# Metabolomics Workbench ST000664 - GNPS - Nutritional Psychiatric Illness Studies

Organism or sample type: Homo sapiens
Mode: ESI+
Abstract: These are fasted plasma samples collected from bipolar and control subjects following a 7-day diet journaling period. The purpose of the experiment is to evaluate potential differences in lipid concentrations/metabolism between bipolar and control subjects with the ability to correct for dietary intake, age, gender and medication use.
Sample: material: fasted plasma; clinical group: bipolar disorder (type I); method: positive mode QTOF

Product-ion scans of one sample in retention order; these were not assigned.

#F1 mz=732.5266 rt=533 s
184.0729 / 17
411.3460 / 4
437.3658 / 6
573.4747 / 11
647.5550 / 97
650.5476 / 4
650.5745 / 13
650.6113 / 9
670.5380 / 17
697.5530 / 4
715.5068 / 4
730.2456 / 4
732.5319 / 100

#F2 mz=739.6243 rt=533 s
114.0887 / 18
114.0981 / 5
268.2648 / 9
338.1970 / 13
338.2097 / 18
339.2087 / 34
412.2312 / 37
412.2801 / 4
413.2380 / 43
413.2684 / 15
472.2751 / 9
581.5253 / 10
608.5565 / 96
623.5021 / 29
634.6328 / 22
678.4758 / 11
679.5004 / 100
697.5121 / 34
698.1309 / 8
721.5029 / 15
721.5273 / 12
721.5541 / 4
721.6750 / 8
721.6913 / 23
722.5117 / 19
722.5970 / 4

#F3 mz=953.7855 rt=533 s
59.0608 / 1
59.0690 / 1
184.0777 / 6
294.2147 / 2
647.5578 / 3
758.5198 / 4
758.5665 / 8
759.5475 / 11
759.5808 / 22
759.6093 / 8
918.7347 / 3
936.6662 / 2
936.7369 / 4
936.7850 / 4
953.7803 / 100

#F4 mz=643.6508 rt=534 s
267.2682 / 6
268.2716 / 5
341.3031 / 56
342.3068 / 56
606.6217 / 8
607.5638 / 15
608.5636 / 100
609.6036 / 12
609.6321 / 5
609.9699 / 10
610.0139 / 5
610.1799 / 18
610.3697 / 30
610.5587 / 12
610.7429 / 4
626.5759 / 7

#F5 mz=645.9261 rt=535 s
341.3049 / 4
342.3075 / 11
343.3110 / 13
344.3139 / 6
608.5667 / 10
609.5704 / 5
610.5716 / 100
628.5795 / 3

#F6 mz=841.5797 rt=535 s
217.0180 / 53
647.5536 / 100
841.5811 / 78

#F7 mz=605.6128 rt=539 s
195.0326 / 5
217.0173 / 100
218.0201 / 18
223.0518 / 5
264.2661 / 4
265.2670 / 4
271.2033 / 6
279.1129 / 21
297.1248 / 4
335.1748 / 16
411.0441 / 58
411.3925 / 4
412.0508 / 26
587.6001 / 6

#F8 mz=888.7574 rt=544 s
571.4678 / 6
573.4854 / 18
575.5007 / 13
590.4836 / 4
591.4863 / 5
597.4858 / 14
599.5015 / 13
601.5147 / 8
835.7181 / 4
853.7230 / 100
871.7269 / 8
888.7561 / 72

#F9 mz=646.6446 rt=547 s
217.0157 / 1
252.2673 / 1
259.0635 / 1
264.2683 / 15
266.2847 / 2
278.2836 / 20
282.2792 / 3
292.2984 / 1
296.2937 / 3
368.3927 / 1
369.3530 / 3
370.3570 / 4
453.0981 / 2
609.5700 / 1
611.5778 / 4
616.6399 / 2
628.6419 / 7
644.5771 / 1
646.6440 / 100

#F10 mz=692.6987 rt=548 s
59.0628 / 12
328.9490 / 1
342.9677 / 1
347.1760 / 2
348.1764 / 3
355.3087 / 2
369.3430 / 4
369.3813 / 3
371.3531 / 1
460.3025 / 1
528.9712 / 1
577.5023 / 4
577.5278 / 3
581.2280 / 2
599.2457 / 1
627.2963 / 2
633.0025 / 2
634.6334 / 3
657.5271 / 2
657.5538 / 3
657.5902 / 6
674.6715 / 7
674.7014 / 1
675.4066 / 1
675.5423 / 1
675.5881 / 2
690.4783 / 2
692.6992 / 100

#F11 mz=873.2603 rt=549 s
59.0630 / 5
116.9645 / 1
184.0735 / 9
185.0795 / 2
195.0356 / 6
561.4804 / 1
569.9731 / 1
575.4835 / 2
578.4889 / 1
586.4592 / 1
601.4953 / 2
602.5209 / 6
647.5656 / 1
760.2336 / 3
761.7598 / 1
811.4594 / 2
813.0181 / 1
813.4517 / 3
813.5092 / 1
813.5466 / 3
815.6440 / 4
815.7065 / 1
855.7486 / 1
856.5435 / 1
856.6686 / 2
856.7008 / 5
856.7717 / 1
873.2622 / 100

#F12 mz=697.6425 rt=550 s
59.0624 / 13
339.2977 / 5
340.2902 / 6
340.3116 / 1
341.2945 / 3
341.3066 / 3
342.3078 / 5
367.3388 / 1
368.3322 / 1
369.3451 / 5
370.3507 / 8
382.3156 / 1
396.3319 / 1
397.4144 / 4
580.5418 / 8
582.5342 / 26
606.5548 / 4
652.6435 / 3
652.6896 / 2
661.6749 / 4
662.5788 / 3
679.5978 / 2
679.6428 / 3
679.6740 / 17
680.5953 / 4
686.6342 / 7
697.6328 / 100

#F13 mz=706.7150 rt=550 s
59.0626 / 5
161.1368 / 4
184.0715 / 5
189.1607 / 7
203.1812 / 4
257.2263 / 3
287.2742 / 5
303.2295 / 8
322.2738 / 4
339.2942 / 5
367.3320 / 29
369.3495 / 100
385.3396 / 38
407.3504 / 11
605.5012 / 3
629.5256 / 6
647.5488 / 31
647.6085 / 4
648.5601 / 8
671.5455 / 3
671.5817 / 23
671.6147 / 6
688.5923 / 9
689.5711 / 5
689.6087 / 4
689.6958 / 8

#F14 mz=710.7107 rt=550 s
59.0627 / 11
100.1134 / 4
271.2379 / 1
341.2890 / 1
369.3450 / 2
381.3022 / 2
411.3402 / 7
411.3533 / 4
437.3602 / 3
439.3690 / 9
439.3972 / 2
465.3820 / 2
465.3979 / 10
467.3989 / 7
493.4238 / 32
521.4474 / 10
521.4727 / 3
549.4879 / 7
605.6367 / 1
623.6389 / 4
647.6434 / 3
652.6788 / 5
675.6206 / 11
693.4555 / 1
710.7032 / 100

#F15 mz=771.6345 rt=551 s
59.0617 / 4
184.0710 / 2
341.2996 / 2
664.3986 / 1
686.6390 / 30
686.6895 / 7
689.5553 / 5
689.5883 / 2
711.5149 / 2
736.6681 / 2
754.4812 / 2
754.5325 / 4
754.6246 / 1
771.6278 / 100

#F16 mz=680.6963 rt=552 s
59.0621 / 3
367.3342 / 7
369.3500 / 16
439.2033 / 3
495.2638 / 18
551.3297 / 25
607.3822 / 29
645.5513 / 3
662.6713 / 8
663.4475 / 100
680.7003 / 17

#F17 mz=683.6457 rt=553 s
59.0627 / 100
147.1251 / 8
149.1369 / 9
315.1922 / 13
367.3335 / 16
368.3303 / 9
368.3545 / 13
369.3507 / 56
370.3577 / 69
383.3392 / 7
384.3145 / 6
385.3352 / 7
385.3470 / 20
386.3483 / 24
429.0748 / 4
495.2499 / 6
553.3177 / 7
579.5356 / 12
610.3896 / 5
610.4088 / 10
648.3154 / 5
648.6076 / 71
648.6352 / 5
666.4384 / 9
666.4749 / 9
666.6024 / 9
681.4205 / 9
681.4435 / 6

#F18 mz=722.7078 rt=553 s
59.0626 / 10
135.1225 / 1
161.1425 / 2
203.1900 / 1
264.2709 / 1
313.2906 / 1
369.3552 / 12
423.3392 / 1
425.3674 / 4
449.3618 / 3
465.3880 / 1
522.5164 / 1
575.5207 / 2
581.5623 / 2
607.5670 / 8
622.6533 / 1
623.6421 / 2
623.6650 / 1
646.6375 / 4
664.6684 / 1
671.5508 / 1
687.5825 / 3
704.6922 / 3
705.4935 / 3
705.5200 / 3
720.3903 / 1
720.4383 / 2
722.7050 / 100

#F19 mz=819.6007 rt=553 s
116.9680 / 4
195.0338 / 100
602.5331 / 5
603.4569 / 3
647.4685 / 3
647.5374 / 4
759.6063 / 4
761.5697 / 7
761.5958 / 9

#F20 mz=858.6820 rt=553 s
184.0732 / 82
195.0370 / 100
237.0811 / 8
547.4688 / 12
559.4441 / 16
561.4561 / 7
572.4531 / 14
573.4851 / 6
598.4948 / 7
598.5151 / 8
599.5052 / 15
601.5038 / 10
601.5380 / 8
603.5104 / 6
603.5352 / 7
622.6069 / 7
646.6604 / 8
669.5380 / 6
763.5027 / 22
775.5081 / 9
775.5405 / 11
793.5720 / 15
798.4492 / 14
798.5090 / 8
799.5103 / 11
841.6859 / 27
841.7299 / 18
855.9315 / 9

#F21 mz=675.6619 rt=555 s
360.3513 / 33
640.6234 / 100
658.6346 / 3
675.6523 / 6

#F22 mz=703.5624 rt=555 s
184.0719 / 6
247.1333 / 2
317.2100 / 3
317.2271 / 1
319.2219 / 1
335.2197 / 6
360.3503 / 5
509.2888 / 1
563.4268 / 1
563.4492 / 1
574.4636 / 2
585.4747 / 1
587.4708 / 1
614.4554 / 3
615.4691 / 18
615.5439 / 1
632.4517 / 1
632.4754 / 3
640.5903 / 1
640.6299 / 12
640.6842 / 1
643.4861 / 1
675.5962 / 3
685.5511 / 11
686.5319 / 1
686.5714 / 2
701.3079 / 1
703.5602 / 100

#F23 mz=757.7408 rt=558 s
83.0874 / 3
100.1129 / 39
337.2421 / 7
338.2427 / 5
356.2520 / 1
398.2957 / 1
675.5840 / 27
697.5798 / 21
757.7380 / 100

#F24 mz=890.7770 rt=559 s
261.2206 / 5
573.4864 / 31
575.5001 / 27
577.5142 / 17
590.4795 / 6
591.4849 / 10
592.4990 / 5
593.5020 / 6
599.5008 / 28
601.5166 / 33
602.5221 / 4
603.5280 / 10
617.5030 / 3
837.7305 / 7
855.7380 / 100
873.7412 / 12
890.7707 / 73

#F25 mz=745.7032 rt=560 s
70.0675 / 1
88.0775 / 30
195.0361 / 2
463.3802 / 2
551.3787 / 2
575.4805 / 1
603.5377 / 1
667.4730 / 2
745.6956 / 100

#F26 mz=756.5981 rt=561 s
100.1140 / 1
184.0695 / 1
337.2397 / 22
355.2578 / 4
397.2952 / 3
416.3045 / 2
696.5845 / 38
754.1868 / 2
756.6012 / 100

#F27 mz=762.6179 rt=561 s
184.0740 / 3
463.3786 / 46
465.3924 / 66
491.4100 / 9
519.4390 / 7
545.4572 / 10
547.4670 / 3
573.4828 / 9
601.5136 / 53
680.6185 / 100
702.6031 / 6
745.6304 / 8

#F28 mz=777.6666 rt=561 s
59.0640 / 9
195.0468 / 2
264.2677 / 6
282.2691 / 1
292.3004 / 1
465.3847 / 4
509.2833 / 1
549.4301 / 2
641.6572 / 3
642.6570 / 6
660.6660 / 30
660.6940 / 3
678.6501 / 4
678.6663 / 4
678.6932 / 3
680.6087 / 3
681.6124 / 1
692.5436 / 2
717.4641 / 2
717.5450 / 4
717.5845 / 2
777.6637 / 100

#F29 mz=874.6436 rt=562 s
217.0178 / 44
575.4608 / 4
575.4966 / 4
577.4859 / 4
589.5021 / 5
601.5106 / 4
680.6168 / 96
857.7457 / 4
874.6459 / 100

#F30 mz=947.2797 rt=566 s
59.0626 / 5
100.1121 / 1
341.3016 / 4
342.3120 / 2
359.3131 / 5
359.3324 / 2
360.3222 / 3
361.3206 / 1
429.2736 / 1
473.2263 / 2
483.3847 / 4
484.3881 / 2
485.3823 / 4
554.2971 / 1
556.2897 / 2
570.3214 / 4
570.3481 / 1
571.3047 / 1
571.3323 / 8
572.3070 / 1
572.3329 / 6
626.4691 / 1
628.4789 / 1
702.2477 / 1
911.8253 / 1
912.6628 / 1
930.6596 / 5
947.2729 / 100

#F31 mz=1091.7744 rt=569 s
116.9684 / 2
195.0358 / 38
703.5863 / 2
897.7370 / 47
1026.5564 / 2
1074.8569 / 3
1091.7698 / 100

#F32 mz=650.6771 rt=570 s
264.2674 / 9
268.3000 / 4
282.2763 / 3
282.3126 / 15
296.3303 / 3
300.3189 / 1
300.3313 / 2
311.2931 / 2
340.3476 / 2
340.3652 / 1
368.3887 / 6
624.6194 / 2
632.6559 / 43
633.6415 / 3
648.5269 / 2
648.5710 / 2
650.6715 / 100

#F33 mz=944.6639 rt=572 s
307.0564 / 5
341.3016 / 17
359.3105 / 45
427.2569 / 6
471.2203 / 10
483.3807 / 17
503.3976 / 10
505.4256 / 9
553.2811 / 9
553.3041 / 15
569.3268 / 100
597.4442 / 8
599.5025 / 26
601.5084 / 22
625.4495 / 12
627.5141 / 11
627.5345 / 10
627.5580 / 8
629.5426 / 22
799.6651 / 8
884.5374 / 6
891.7648 / 7
909.6317 / 7
909.7450 / 23
909.7853 / 85
927.6513 / 15
927.7891 / 10
927.8145 / 9

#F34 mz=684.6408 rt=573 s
341.3063 / 4
369.3487 / 44
383.3527 / 6
411.3773 / 3
649.6061 / 100
667.6089 / 5
684.6308 / 22

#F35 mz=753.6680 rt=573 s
59.0634 / 12
368.3103 / 1
429.3861 / 1
481.4421 / 1
693.4865 / 1
695.4484 / 2
718.5676 / 1
718.5960 / 1
736.4338 / 1
736.5200 / 2
736.6234 / 1
751.1619 / 2
753.6637 / 100

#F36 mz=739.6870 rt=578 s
59.0632 / 11
438.3600 / 1
439.3712 / 5
440.3790 / 8
465.3899 / 6
466.3949 / 11
467.4014 / 1
468.4016 / 1
493.4261 / 2
494.4260 / 1
496.4599 / 1
522.4506 / 2
523.4668 / 1
524.4659 / 1
524.5002 / 1
549.4746 / 1
550.4978 / 1
552.4949 / 1
577.5175 / 4
578.5189 / 8
606.5562 / 1
703.6303 / 3
704.6434 / 1
721.7042 / 1
721.7368 / 1
722.6624 / 1
737.3159 / 1
739.6770 / 100

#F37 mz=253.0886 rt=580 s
59.0634 / 40
114.9522 / 3
116.9685 / 79
134.9791 / 7
152.9887 / 3
195.0362 / 100
253.0876 / 13

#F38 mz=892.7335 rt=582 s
261.2208 / 10
263.2358 / 3
317.2471 / 4
335.2566 / 4
337.2728 / 4
592.4973 / 4
593.4991 / 6
595.4669 / 67
597.4814 / 95
599.4963 / 9
857.6955 / 10
875.7050 / 68
889.8737 / 4
892.7290 / 100

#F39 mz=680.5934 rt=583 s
367.3261 / 3
369.3516 / 62
495.2654 / 23
551.3300 / 25
607.3925 / 31
663.4459 / 100

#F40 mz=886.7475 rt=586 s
573.4863 / 5
575.4991 / 100
599.4975 / 11
601.5150 / 25
603.5298 / 5
869.7171 / 24
886.7385 / 91

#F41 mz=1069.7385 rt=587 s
116.9683 / 4
195.0359 / 88
1069.7346 / 100

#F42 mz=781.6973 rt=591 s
59.0623 / 10
184.0721 / 1
240.0461 / 2
373.4367 / 1
394.0623 / 1
464.2770 / 1
475.3275 / 2
476.3327 / 1
481.4142 / 2
508.4248 / 2
510.4535 / 3
522.4183 / 1
522.4490 / 3
523.4604 / 1
536.4689 / 1
537.4833 / 1
538.4801 / 1
545.5015 / 1
597.4932 / 1
598.4764 / 3
598.5001 / 1
722.4586 / 5
722.4995 / 7
746.6068 / 4
746.6415 / 4
763.6649 / 1
764.6357 / 3
781.6988 / 100

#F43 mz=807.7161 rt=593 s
59.0630 / 100
184.0720 / 43
508.4430 / 7
509.4273 / 16
510.4584 / 14
521.4293 / 10
524.4725 / 13
525.4929 / 9
527.3840 / 9
535.4753 / 6
536.4653 / 6
550.4777 / 5
551.4739 / 5
563.5009 / 5
624.4851 / 8
748.5027 / 7
748.5486 / 18
772.6407 / 6
789.7681 / 6
805.0770 / 18

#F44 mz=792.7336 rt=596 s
263.2354 / 5
493.4241 / 56
495.4391 / 100
519.4387 / 84
521.4550 / 36
547.4708 / 56
549.4848 / 13
575.5013 / 89
577.5165 / 18
603.5305 / 16
775.6689 / 5

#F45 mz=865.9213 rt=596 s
550.4860 / 40
551.4716 / 27
551.5034 / 30
552.4995 / 45
552.5227 / 22
553.5178 / 30
564.4796 / 24
566.4832 / 24
575.5111 / 17
576.5190 / 29
577.5114 / 51
578.5001 / 38
578.5276 / 44
579.5106 / 43
591.4906 / 42
592.4876 / 28
592.4986 / 20
592.5182 / 39
604.5281 / 17
605.5452 / 24
734.7047 / 15
797.6528 / 30
805.5885 / 40
830.7338 / 44
830.8229 / 21
848.7185 / 100
848.7576 / 37
848.8002 / 17

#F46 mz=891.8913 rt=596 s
279.2414 / 6
351.2441 / 8
575.4986 / 12
576.5022 / 11
576.5513 / 10
577.5124 / 40
578.5172 / 55
578.5497 / 10
591.4940 / 43
592.4933 / 49
592.5201 / 13
594.5081 / 9
599.4904 / 8
601.5031 / 15
602.5188 / 17
603.5289 / 31
604.5278 / 47
606.5370 / 6
617.5094 / 46
618.5148 / 100
804.7631 / 11
823.6584 / 7
829.6090 / 7
856.7225 / 14
856.7680 / 6
874.7088 / 20
874.7578 / 92
891.8871 / 6

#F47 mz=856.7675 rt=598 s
243.2126 / 4
261.2204 / 8
263.2354 / 4
299.2591 / 3
337.2737 / 14
557.4517 / 13
559.4695 / 96
561.4835 / 88
563.5015 / 6
571.4659 / 10
573.4847 / 6
575.4982 / 14
583.4675 / 6
585.4811 / 11
587.5007 / 3
597.4841 / 58
599.4994 / 100
601.5137 / 7
617.5108 / 5
821.6937 / 7
839.7060 / 55
853.9740 / 4

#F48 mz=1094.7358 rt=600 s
899.7047 / 10
900.7022 / 100
1094.7478 / 17

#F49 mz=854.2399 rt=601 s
526.4523 / 3
543.4747 / 2
547.7509 / 2
548.7656 / 7
548.7877 / 2
549.4867 / 3
549.7740 / 61
550.7755 / 9
571.4668 / 2
573.4854 / 5
575.5074 / 3
599.4980 / 9
600.4987 / 5
600.5285 / 2
612.8690 / 3
613.8800 / 19
613.9067 / 7
614.8815 / 2
614.8979 / 4
836.7044 / 7
836.7723 / 4
849.6824 / 39
851.9666 / 2
854.2299 / 100

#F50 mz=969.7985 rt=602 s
311.2352 / 4
313.2749 / 5
623.5012 / 55
624.5024 / 100
695.5064 / 4
696.4974 / 16
875.7048 / 5
887.6880 / 7
900.6862 / 4
900.7227 / 7
952.7423 / 16

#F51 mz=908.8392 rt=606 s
262.2542 / 8
263.2347 / 7
287.2366 / 6
325.2723 / 7
337.2717 / 13
339.2835 / 6
561.4827 / 36
573.4783 / 7
575.5000 / 14
585.4887 / 6
587.4975 / 100
589.5195 / 11
597.4799 / 26
599.4929 / 65
601.5079 / 25
609.4858 / 14
610.5881 / 13
611.4990 / 78
613.5196 / 15
623.4972 / 29
625.5123 / 6
635.4973 / 7
637.5233 / 6
649.5160 / 27
873.7333 / 8
879.7347 / 15
890.8262 / 90
891.7361 / 83
